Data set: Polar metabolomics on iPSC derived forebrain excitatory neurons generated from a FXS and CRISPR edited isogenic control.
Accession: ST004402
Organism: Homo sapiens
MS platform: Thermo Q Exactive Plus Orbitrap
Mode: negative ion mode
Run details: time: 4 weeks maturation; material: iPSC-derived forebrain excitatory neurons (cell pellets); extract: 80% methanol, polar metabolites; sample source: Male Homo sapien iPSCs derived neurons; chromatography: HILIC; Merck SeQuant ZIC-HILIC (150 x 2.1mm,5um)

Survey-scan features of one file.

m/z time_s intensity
166.053 12 1.4e6
122.975 23 6.5e5
106.040 30 1.5e7
121.029 33 2.5e5
166.053 34 1.3e6
94.979 37 8.3e5
106.040 41 1.3e7
166.053 49 1.3e6
106.040 50 1.4e7
117.020 50 2.7e5
166.053 56 1.3e6
134.046 57 5.1e5
166.053 69 1.4e6
106.040 73 1.3e7
94.979 75 8.0e5
134.046 78 5.2e5
91.029 79 1.8e6
117.020 79 2.4e5
106.040 89 1.6e7
107.035 89 7.6e6
91.029 89 2.1e6
134.035 89 1.5e6
98.023 89 4.0e5
134.046 94 4.4e5
106.040 95 1.2e7
166.053 101 1.4e6
116.927 105 5.0e5
106.040 110 1.5e7
117.020 110 3.4e5
885.552 111 1.4e6
838.562 111 1.3e6
810.531 111 9.7e5
836.546 111 3.9e5
812.545 111 3.9e5
421.227 112 3.4e5
418.777 112 2.5e5
339.200 113 5.9e5
788.547 113 4.8e5
883.536 113 3.9e5
311.296 113 3.8e5
485.283 113 2.7e6
311.169 113 2.1e6
265.148 113 1.8e6
325.184 113 1.3e6
766.542 114 8.4e5
473.283 114 7.5e5
750.546 114 3.7e5
333.171 114 2.8e5
165.040 114 2.4e5
297.153 114 1.3e6
283.264 116 3.1e7
536.506 116 1.2e6
277.145 116 8.5e5
564.537 116 5.0e5
297.244 117 4.5e5
269.249 117 2.9e5
107.036 117 2.8e5
255.233 118 5.0e7
447.135 118 1.1e6
820.573 118 8.3e5
248.080 118 5.8e5
269.131 118 4.9e5
842.556 118 2.7e5
846.588 118 2.5e5
374.245 119 1.9e6
269.212 119 6.0e5
281.249 119 5.9e5
299.259 119 2.7e5
253.217 119 2.5e5
227.201 120 3.9e6
792.540 120 4.7e5
818.557 120 4.0e5
241.217 120 4.9e5
794.556 121 5.4e5
271.228 121 4.8e5
213.186 121 2.7e5
236.096 122 6.3e5
385.179 122 2.5e5
293.176 123 2.9e6
199.170 123 1.3e6
205.159 123 3.6e5
269.140 123 8.1e5
249.149 123 4.4e5
265.108 123 2.7e5
106.040 124 1.7e7
107.035 124 8.6e6
109.039 124 3.2e6
91.029 124 2.0e6
237.149 124 4.4e5
530.327 124 3.1e5
171.138 126 5.8e5
161.060 126 3.1e5
185.154 126 2.7e5
528.310 126 1.9e6
937.267 127 2.0e6
526.294 127 3.0e5
468.129 127 8.9e7
500.279 127 1.8e6
253.145 128 1.3e6
209.154 128 1.1e6
134.046 128 8.6e5
157.122 130 1.0e6
204.089 133 6.9e5
221.082 133 4.5e5
452.279 133 3.4e5
143.107 136 4.0e5
199.115 140 5.9e5
242.176 141 1.2e6
106.040 143 1.2e7
398.087 146 2.8e6
215.092 147 2.6e5
285.126 149 4.1e5
171.102 149 3.3e5
213.963 149 3.2e5
149.060 149 2.5e5
556.234 149 2.4e5
129.055 150 1.5e6
917.481 150 2.8e5
115.075 150 2.5e5
283.119 150 4.4e5
135.044 153 4.6e6
80.964 153 4.5e5
116.906 154 3.2e7
160.896 154 9.1e6
164.890 154 3.2e6
224.894 154 7.7e5
226.891 154 2.5e5
120.900 156 1.1e7
166.053 156 1.1e6
222.897 156 7.7e5
171.011 159 4.6e5
398.087 160 2.7e6
118.040 160 1.4e6
105.045 160 1.1e6
80.964 160 4.7e5
180.033 160 2.9e5
149.000 161 3.2e5
142.948 164 3.2e5
140.950 166 4.3e5
166.053 176 1.0e6
106.040 177 1.3e7
109.039 177 2.6e6
82.028 177 9.9e5
136.051 177 8.4e5
82.040 177 7.8e5
117.020 177 2.5e5
98.948 180 2.2e6
166.053 180 1.1e6
100.945 180 6.7e5
148.051 186 1.1e6
82.945 190 4.4e6
84.942 190 3.0e6
121.028 190 9.4e5
116.927 192 2.8e5
82.945 193 1.6e7
84.942 193 1.0e7
353.049 195 1.0e6
86.939 196 2.7e6
148.051 196 1.2e6
105.045 196 1.1e6
136.051 196 9.5e5
135.011 196 5.3e5
117.019 196 2.8e5
128.926 196 2.8e5
107.036 196 2.5e5
128.927 198 2.8e5
126.935 199 6.3e7
82.945 199 2.8e7
130.929 199 7.5e6
166.053 199 1.2e6
134.046 201 4.9e5
82.945 202 2.2e7
80.964 202 4.1e5
468.129 206 3.4e5
94.979 208 7.2e5
129.055 214 3.9e5
106.040 216 1.2e7
114.055 221 5.1e5
166.053 222 1.2e6
137.035 228 5.8e5
133.991 228 3.1e5
168.066 231 4.7e5
118.040 235 1.4e6
130.040 235 1.3e6
90.008 235 8.0e5
106.040 237 1.4e7
107.035 237 7.3e6
132.056 237 3.5e6
145.051 237 3.0e6
109.039 237 2.7e6
83.024 237 2.6e6
91.029 237 1.6e6
121.051 237 1.4e6
120.056 237 1.3e6
148.051 237 1.2e6
105.045 237 1.1e6
82.028 237 1.0e6
136.051 237 9.6e5
123.055 237 7.6e5
93.008 237 5.3e5
